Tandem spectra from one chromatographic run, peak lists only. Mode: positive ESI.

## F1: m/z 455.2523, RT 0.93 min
59.0632; 241
119.0860; 47
120.0900; 25
304.1584; 7
420.3241; 11
437.2195; 6
437.3398; 5
438.2376; 107
438.3330; 6
455.2522; 999

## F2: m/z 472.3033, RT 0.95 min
74.0972; 50
88.1131; 321
303.1586; 91
401.3384; 49
419.3509; 114
437.2339; 60
437.3145; 51
437.3610; 74
455.3436; 116
472.3007; 999

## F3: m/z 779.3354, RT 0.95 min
365.1350; 626
381.1121; 37
437.1938; 999
617.1675; 22
719.1479; 23
779.3441; 287

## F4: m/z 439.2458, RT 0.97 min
111.0435; 88
119.0850; 999
133.0653; 93
261.1127; 575
263.1267; 54
305.1694; 79
385.3134; 95
403.3240; 73
403.3412; 64
421.3430; 139

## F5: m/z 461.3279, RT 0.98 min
119.0852; 71
120.0905; 40
135.0797; 63
245.1503; 72
309.1652; 44
310.1750; 39
416.2213; 96
426.2352; 118
444.2411; 34
461.3227; 999

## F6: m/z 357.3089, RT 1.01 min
59.0629; 999
227.0440; 135
228.0489; 165
256.9641; 292
284.1118; 480
296.9772; 105
322.2440; 91
338.9659; 112
340.1724; 645
340.2572; 131

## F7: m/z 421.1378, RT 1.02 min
59.0642; 35
143.1191; 37
256.9998; 69
287.1339; 73
287.1480; 102
338.9738; 156
361.1393; 57
403.3176; 179
404.1664; 37
421.1405; 999

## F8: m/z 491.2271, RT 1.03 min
59.0625; 136
403.3571; 76
413.3440; 46
431.2565; 25
431.3471; 29
432.2198; 33
437.3427; 41
455.3500; 101
473.3613; 202
491.2306; 999

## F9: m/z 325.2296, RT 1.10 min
59.0627; 498
123.0849; 74
202.9585; 95
265.1476; 999
266.1434; 72
267.1599; 73
267.1760; 145
307.2655; 728
308.1793; 156
308.2263; 78

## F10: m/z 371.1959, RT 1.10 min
59.0630; 760
129.0570; 19
145.1010; 16
151.0766; 17
157.0999; 33
185.1306; 83
221.1563; 25
268.2572; 32
354.3468; 34
371.1996; 999

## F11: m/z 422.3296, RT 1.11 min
177.1236; 34
349.0918; 37
349.1062; 43
359.2979; 26
369.2787; 24
387.2885; 44
405.1608; 165
405.3019; 45
405.3241; 23
422.3280; 999

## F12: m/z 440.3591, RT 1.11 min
89.0598; 50
133.0652; 162
133.0848; 111
273.1490; 301
283.1763; 256
289.1441; 146
422.3464; 63
423.2177; 131
423.3304; 618
440.3560; 999

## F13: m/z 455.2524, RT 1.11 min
59.0629; 343
119.0867; 13
335.1414; 8
391.3474; 7
397.1984; 10
401.3379; 14
419.3260; 7
437.3565; 15
438.3416; 18
455.2535; 999

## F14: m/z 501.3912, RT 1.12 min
59.0622; 327
119.0862; 85
391.2885; 61
415.2142; 67
419.1851; 234
430.3386; 55
483.3911; 147
484.3488; 58
499.6953; 69
501.3911; 999

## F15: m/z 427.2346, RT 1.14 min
59.0623; 155
91.0562; 17
119.0836; 75
133.0636; 30
266.1506; 19
367.1774; 22
395.1857; 70
409.3073; 41
410.3111; 83
427.2375; 999

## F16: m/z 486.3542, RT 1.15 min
88.1128; 276
391.3553; 61
397.3393; 57
405.3749; 85
415.3560; 399
433.3682; 331
451.3752; 278
469.2618; 81
469.3845; 277
486.3525; 999

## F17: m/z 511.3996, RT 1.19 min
97.0759; 190
405.3805; 188
439.3467; 196
440.3626; 250
457.3598; 207
458.3659; 368
475.3763; 419
476.3867; 868
493.3976; 529
494.3901; 999

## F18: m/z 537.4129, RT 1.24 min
341.2444; 44
389.3382; 88
465.3669; 50
483.3845; 62
484.3904; 83
501.3903; 305
502.3965; 290
519.4014; 304
520.4014; 142
537.4115; 999

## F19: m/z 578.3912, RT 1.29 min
184.0729; 113
502.3288; 59
520.3393; 999
578.3903; 184

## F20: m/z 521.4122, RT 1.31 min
86.0979; 41
104.1077; 213
105.1104; 56
125.0003; 61
184.0735; 999
185.0764; 312
338.2762; 54
444.2596; 29
503.3326; 600
519.6868; 53

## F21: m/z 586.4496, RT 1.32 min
89.0606; 22
133.0856; 40
177.1104; 32
300.1342; 22
415.2573; 137
504.2999; 19
569.4047; 43
569.4299; 85
569.7908; 16
586.4497; 999

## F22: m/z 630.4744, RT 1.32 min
177.1117; 24
184.0749; 102
279.2313; 26
459.2753; 43
520.3412; 21
570.2726; 34
572.3363; 375
613.4581; 76
613.4813; 35
630.4720; 999

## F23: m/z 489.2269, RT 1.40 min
59.0631; 190
105.0710; 26
119.0868; 13
321.2393; 10
369.1690; 10
416.2210; 26
431.1765; 17
471.3471; 13
472.2781; 53
489.2265; 999

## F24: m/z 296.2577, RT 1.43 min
121.0290; 34
149.0233; 999
205.0863; 161
279.1603; 165
296.2588; 76

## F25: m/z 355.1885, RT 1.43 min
59.0647; 204
119.0848; 258
133.0635; 196
149.0246; 280
159.1174; 611
187.1123; 209
205.1229; 246
221.1168; 319
273.1789; 620
355.1850; 999

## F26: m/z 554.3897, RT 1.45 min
184.0727; 333
478.3314; 33
496.3397; 999
501.3903; 50
519.4016; 73
537.4186; 60
554.3947; 194

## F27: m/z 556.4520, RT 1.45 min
133.0864; 57
371.2254; 274
379.2888; 57
391.3603; 101
467.3864; 57
485.3958; 67
503.4058; 310
521.4202; 999
539.4249; 555
556.4440; 984

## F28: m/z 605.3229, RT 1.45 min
59.0636; 40
184.0735; 23
317.1805; 80
377.1184; 23
545.3117; 102
545.3948; 42
546.3552; 29
547.3590; 239
564.2091; 18
605.3176; 999

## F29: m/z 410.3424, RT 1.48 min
89.0630; 84
133.0857; 111
239.1489; 401
267.1619; 60
268.1636; 119
350.1727; 124
357.2811; 107
375.2895; 129
393.3225; 999
410.3477; 993

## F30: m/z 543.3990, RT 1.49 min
59.0624; 16
104.1063; 13
146.9829; 12
483.2484; 29
483.2861; 8
484.2492; 197
508.4052; 11
518.3213; 29
525.3997; 11
543.3978; 999

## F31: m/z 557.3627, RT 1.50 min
133.0855; 106
177.1112; 62
371.2272; 284
372.2295; 394
392.3594; 62
486.4015; 58
499.3479; 74
504.4116; 269
522.4208; 999
540.4305; 483

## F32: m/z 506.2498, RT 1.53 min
105.0702; 160
119.0517; 50
249.1138; 163
365.2894; 31
369.1531; 31
369.1694; 129
383.1385; 39
471.3441; 32
489.2285; 999
489.3574; 45

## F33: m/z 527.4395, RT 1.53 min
59.0631; 164
184.0710; 23
386.2977; 14
468.2754; 20
486.3049; 15
492.3729; 19
502.3336; 13
510.4015; 32
518.3152; 25
527.4388; 999

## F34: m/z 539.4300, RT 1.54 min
379.2845; 49
391.3510; 111
467.3982; 66
485.4020; 98
503.4068; 317
504.4151; 126
521.4161; 999
522.4096; 55
522.4277; 66
539.4320; 458

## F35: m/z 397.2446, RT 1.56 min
59.0623; 566
119.0299; 70
119.0824; 60
133.0670; 93
135.0831; 75
142.0720; 44
172.1214; 97
263.1232; 97
379.3159; 90
397.2502; 999

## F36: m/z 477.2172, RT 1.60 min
117.0142; 50
165.0306; 71
183.0423; 220
229.0009; 409
379.1117; 165
395.2975; 40
435.1685; 999
441.3690; 67
459.3790; 35
477.2117; 629

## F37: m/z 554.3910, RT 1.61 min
104.1077; 26
184.0731; 119
478.3283; 81
496.3381; 999
554.3923; 147

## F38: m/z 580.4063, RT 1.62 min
184.0736; 247
301.1418; 84
302.1429; 88
504.3538; 36
522.3533; 999

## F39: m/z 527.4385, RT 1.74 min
59.0631; 187
467.1816; 19
467.2271; 17
468.2956; 86
485.2629; 19
486.2852; 34
491.3009; 17
510.3977; 18
522.3472; 41
527.4417; 999

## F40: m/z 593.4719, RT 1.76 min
277.2148; 73
278.2150; 43
279.2292; 188
280.2365; 198
533.3456; 167
557.4557; 140
558.4583; 688
575.4641; 298
576.4653; 110
593.4719; 999

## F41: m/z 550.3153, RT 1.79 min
119.0859; 98
133.0659; 28
184.0739; 127
237.1633; 68
277.1814; 31
279.1212; 25
309.1291; 45
515.4028; 23
533.2885; 335
550.3193; 999

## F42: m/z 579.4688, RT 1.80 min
301.1410; 999
355.2173; 54
549.1599; 86
579.4763; 190

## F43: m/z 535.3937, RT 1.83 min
104.1092; 18
119.0825; 32
255.1581; 97
476.2186; 23
476.2724; 19
499.3792; 19
517.3877; 35
518.2623; 212
518.3851; 33
535.3959; 999

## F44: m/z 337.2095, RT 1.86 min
59.0638; 936
89.0606; 137
151.0966; 354
152.1004; 217
185.0052; 59
279.0948; 138
319.1971; 999
320.2854; 221
335.1508; 86
337.2134; 755

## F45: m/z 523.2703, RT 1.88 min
59.0633; 158
104.1075; 195
105.1112; 64
124.9993; 61
184.0735; 999
185.0756; 284
340.2837; 58
505.3470; 612
505.4222; 133
523.2667; 826

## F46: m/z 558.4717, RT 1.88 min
225.1834; 93
245.2274; 112
263.2355; 186
281.2463; 999
299.2581; 269
317.2682; 687
505.4242; 332
523.4337; 551
541.4417; 406
558.4702; 465

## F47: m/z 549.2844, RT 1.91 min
59.0624; 319
104.1063; 162
119.0851; 157
184.0734; 202
437.1919; 168
489.2388; 103
490.2386; 662
531.3698; 105
532.2776; 999
547.5476; 84

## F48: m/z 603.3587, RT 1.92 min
301.1427; 219
323.1913; 87
325.2102; 999
545.3659; 26
603.3666; 535

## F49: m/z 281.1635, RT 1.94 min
121.0288; 46
122.0310; 41
123.0328; 32
149.0241; 532
150.0265; 741
151.0282; 999
205.0891; 35
206.0916; 66
207.0918; 147
263.2329; 52

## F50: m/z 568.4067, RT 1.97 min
104.1078; 22
184.0743; 110
492.3448; 64
510.3560; 999
568.4066; 165

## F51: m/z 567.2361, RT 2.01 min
59.0626; 123
447.2794; 25
507.3204; 31
508.3884; 21
509.3677; 29
509.3972; 20
526.2430; 30
531.4263; 22
549.4563; 44
567.2387; 999

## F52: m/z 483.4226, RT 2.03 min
89.0611; 179
133.0861; 262
134.0900; 86
177.1115; 137
178.1145; 69
195.1226; 40
239.1486; 41
283.1752; 894
284.1789; 999
466.3820; 635

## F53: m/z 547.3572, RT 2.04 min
59.0632; 517
443.3194; 25
487.3115; 30
531.2733; 38
547.3572; 999

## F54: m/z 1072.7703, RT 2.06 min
104.1075; 31
473.2760; 46
532.3386; 999
549.3159; 30
564.4620; 38
1072.7665; 591

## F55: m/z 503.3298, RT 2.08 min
83.0518; 9
171.1142; 9
175.0146; 8
257.0610; 9
313.1190; 54
369.1805; 13
447.1911; 92
467.3769; 21
485.3994; 24
503.3331; 999

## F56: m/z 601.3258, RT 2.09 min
71.0624; 142
415.2499; 10
416.2543; 7
533.2820; 6
541.1014; 6
541.3959; 6
583.3660; 14
583.3980; 6
601.3273; 999

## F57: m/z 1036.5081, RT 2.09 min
119.0863; 32
397.2005; 55
411.1820; 30
531.2733; 999
547.2703; 34
548.2972; 524
1036.5065; 488

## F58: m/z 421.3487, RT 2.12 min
89.0621; 323
133.0876; 330
177.1131; 104
231.0091; 261
239.1481; 999
313.0259; 110
314.0018; 221
320.2093; 112
361.1542; 116
361.2800; 119

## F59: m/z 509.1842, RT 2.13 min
104.1068; 26
223.0524; 43
335.1799; 34
379.1114; 24
380.1033; 46
397.0655; 35
436.1624; 47
453.1214; 97
492.2353; 112
509.1885; 999

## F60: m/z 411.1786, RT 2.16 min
133.0651; 542
296.1781; 82
304.6970; 155
310.1698; 529
327.0834; 49
351.1817; 85
351.2187; 90
351.2377; 114
370.1962; 77
411.1790; 999

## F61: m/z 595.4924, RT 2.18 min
317.1138; 97
391.3560; 117
405.3752; 112
535.3221; 68
535.3604; 85
541.4666; 67
559.4709; 512
560.4767; 215
577.4802; 999
578.4853; 115

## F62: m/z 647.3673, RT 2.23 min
546.3511; 63
553.2524; 999
562.3416; 54
587.2892; 82
587.3911; 142
589.3862; 69
611.4048; 49
615.4539; 56
629.4359; 36
647.3621; 426

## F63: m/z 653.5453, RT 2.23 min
59.0638; 86
295.1934; 228
296.1974; 153
551.4263; 71
552.4352; 366
593.4036; 82
593.4614; 40
612.4805; 52
617.4890; 37
653.5422; 999

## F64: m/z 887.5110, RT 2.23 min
399.3073; 999
547.3375; 141
767.5269; 188
767.5667; 125
827.4203; 130
827.5275; 534
827.5550; 331
846.6219; 909
846.6621; 172
887.5215; 359

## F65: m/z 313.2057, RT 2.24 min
91.0554; 161
149.0229; 182
205.0845; 57
295.1945; 999
313.2100; 76

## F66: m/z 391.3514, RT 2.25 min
57.0734; 22
59.0640; 173
71.0877; 39
113.1324; 21
121.0290; 23
149.0232; 999
167.0319; 134
279.1614; 110
391.3508; 620

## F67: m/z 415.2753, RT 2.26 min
119.0862; 29
295.1945; 999
313.2060; 51
355.2162; 292

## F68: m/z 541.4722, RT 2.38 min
89.0612; 131
133.0860; 282
134.0893; 82
177.1117; 145
284.1804; 51
327.2008; 776
328.2031; 999
505.4288; 84
506.4269; 96
524.4265; 420

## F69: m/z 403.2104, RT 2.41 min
59.0618; 25
321.2099; 999
339.2252; 25
343.1826; 20
343.2047; 43
362.2389; 126
386.3174; 48
403.2116; 794

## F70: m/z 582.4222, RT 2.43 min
104.1076; 22
184.0736; 103
300.2896; 24
506.3607; 74
524.3705; 999
582.4245; 141

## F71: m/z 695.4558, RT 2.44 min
59.0634; 90
104.1076; 74
554.3349; 999
554.8355; 128
562.3223; 76
580.5365; 290
605.1934; 61
635.4464; 204
664.2625; 60
695.4590; 487

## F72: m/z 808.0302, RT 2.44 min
104.1132; 26
146.9790; 24
487.2854; 218
488.2743; 27
546.3554; 999
547.3317; 21
547.3608; 113
808.0355; 381

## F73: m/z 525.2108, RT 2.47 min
86.0977; 36
104.1075; 220
105.1102; 52
125.0006; 43
184.0734; 999
185.0764; 262
342.3077; 63
507.3644; 666
523.7099; 43
525.2173; 118

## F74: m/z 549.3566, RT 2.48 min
119.0854; 151
120.0898; 60
133.0634; 44
398.2095; 69
489.2791; 53
489.3122; 37
490.2881; 225
531.4377; 97
532.2767; 999
549.3575; 981

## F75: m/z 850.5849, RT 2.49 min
465.2390; 119
487.2740; 72
487.2958; 44
546.3529; 417
568.3363; 59
577.4929; 15
791.4308; 11
850.5901; 999

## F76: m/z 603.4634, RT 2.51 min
321.2100; 975
603.4626; 999

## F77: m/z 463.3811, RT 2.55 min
165.0969; 49
205.1202; 17
403.2141; 791
403.2507; 18
427.3425; 83
427.3633; 84
445.3593; 31
463.3755; 999

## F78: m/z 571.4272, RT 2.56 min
146.1014; 14
281.2389; 38
451.3107; 20
486.2132; 16
511.3166; 21
518.4598; 43
536.4709; 41
554.3454; 70
554.3701; 25
571.4330; 999

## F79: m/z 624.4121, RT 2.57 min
59.0639; 82
184.0749; 32
279.2339; 31
564.3968; 31
571.4266; 31
571.4767; 42
606.4005; 32
607.4645; 43
607.4843; 45
624.4156; 999

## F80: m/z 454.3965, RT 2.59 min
134.0900; 52
239.1463; 114
240.1522; 206
241.1565; 166
391.3491; 119
401.3410; 150
413.2587; 71
419.3485; 185
437.3743; 391
454.3969; 999

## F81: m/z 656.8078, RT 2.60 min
527.1844; 82
581.2387; 273
582.2459; 97
583.2477; 395
584.2461; 111
637.3029; 766
639.3097; 999
640.3075; 294
654.3303; 108
656.8070; 263

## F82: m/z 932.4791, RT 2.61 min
581.2385; 141
637.3040; 999
654.3318; 454
932.4908; 80

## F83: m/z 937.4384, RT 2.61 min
301.1407; 367
638.2989; 23
659.2860; 932
937.4365; 999

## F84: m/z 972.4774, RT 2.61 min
525.1797; 25
581.2395; 148
582.2466; 22
637.3026; 999
638.3071; 183
654.3307; 328
655.3320; 54
972.4766; 287

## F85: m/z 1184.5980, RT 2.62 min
397.1996; 47
411.1807; 24
531.2720; 999
548.2990; 143
637.3011; 63
1184.5945; 625

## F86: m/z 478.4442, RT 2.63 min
88.1133; 562
167.9938; 67
418.2002; 37
425.3346; 37
443.3175; 54
443.3435; 54
443.3667; 64
461.3371; 78
461.3587; 39
478.4456; 999

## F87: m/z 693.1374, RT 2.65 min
119.0867; 36
546.2684; 58
563.2668; 41
564.2542; 67
633.1674; 40
633.3218; 53
633.4459; 401
660.2719; 34
660.2943; 86
676.3937; 999

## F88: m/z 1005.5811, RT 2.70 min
369.2971; 999
735.2775; 51
945.5092; 199

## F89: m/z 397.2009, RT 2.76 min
119.0856; 392
133.0639; 96
135.0784; 44
173.0979; 22
199.1070; 17
207.0978; 18
263.1282; 232
315.2245; 46
379.3504; 18
397.2021; 999

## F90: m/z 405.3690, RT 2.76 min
59.0638; 221
81.0727; 40
95.0900; 22
105.0691; 42
119.0848; 36
300.9568; 25
301.0132; 68
347.2187; 36
388.1926; 19
405.3649; 999

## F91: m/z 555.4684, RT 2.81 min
59.0629; 139
372.1085; 17
420.1822; 20
421.1910; 30
538.4249; 15
538.4671; 13
539.2429; 15
539.2640; 16
553.7227; 12
555.4708; 999

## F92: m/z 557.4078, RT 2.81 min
59.0625; 38
133.0854; 67
159.0808; 124
160.0834; 60
175.0168; 43
231.0804; 54
484.1995; 92
540.2580; 999
548.8987; 252
549.4049; 69

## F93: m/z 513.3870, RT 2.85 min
59.0651; 49
89.0600; 43
133.0854; 102
177.1147; 47
328.2078; 41
384.2350; 45
453.1998; 52
496.4069; 53
504.8696; 341
513.3898; 999

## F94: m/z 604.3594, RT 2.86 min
74.0985; 71
184.0694; 50
323.2762; 120
324.2758; 167
326.2665; 69
441.3088; 56
441.3301; 72
531.2789; 91
587.4730; 73
604.3547; 999

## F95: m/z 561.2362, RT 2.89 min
319.1923; 11
319.2303; 11
391.3543; 8
433.4027; 8
502.2932; 9
525.4714; 18
525.9024; 14
543.4621; 12
543.4829; 13
561.2362; 999

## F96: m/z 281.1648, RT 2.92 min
121.0270; 32
122.0318; 33
123.0340; 41
149.0235; 565
150.0264; 798
151.0279; 999
205.0852; 54
206.0913; 86
207.0906; 187
281.1675; 256

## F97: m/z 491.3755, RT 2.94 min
89.0619; 53
133.0828; 75
133.0970; 33
177.1139; 89
362.2179; 97
401.3744; 45
474.3319; 62
482.8564; 511
483.3549; 62
491.3721; 999

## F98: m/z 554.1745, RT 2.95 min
207.0306; 80
223.0616; 255
266.9976; 166
281.0491; 168
355.0689; 541
371.0994; 999
420.1840; 88
519.1315; 82
537.1539; 113
554.1749; 255

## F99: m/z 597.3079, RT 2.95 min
59.0630; 82
281.2494; 72
299.2574; 43
317.2645; 52
455.1318; 67
544.4847; 65
561.4902; 36
562.4921; 124
579.4933; 160
597.3044; 999

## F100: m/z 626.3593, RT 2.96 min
88.1132; 139
433.3690; 43
566.2316; 8
573.4620; 25
591.4468; 10
591.4997; 8
609.3575; 8
609.4986; 30
624.3723; 8
626.3568; 999

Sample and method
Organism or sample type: Homo sapiens
Sample: material: plasma; method: reversed-phase LC-MS QTOF positive mode; neuropathy: Neuropathy; clinical group: Diabetic
Data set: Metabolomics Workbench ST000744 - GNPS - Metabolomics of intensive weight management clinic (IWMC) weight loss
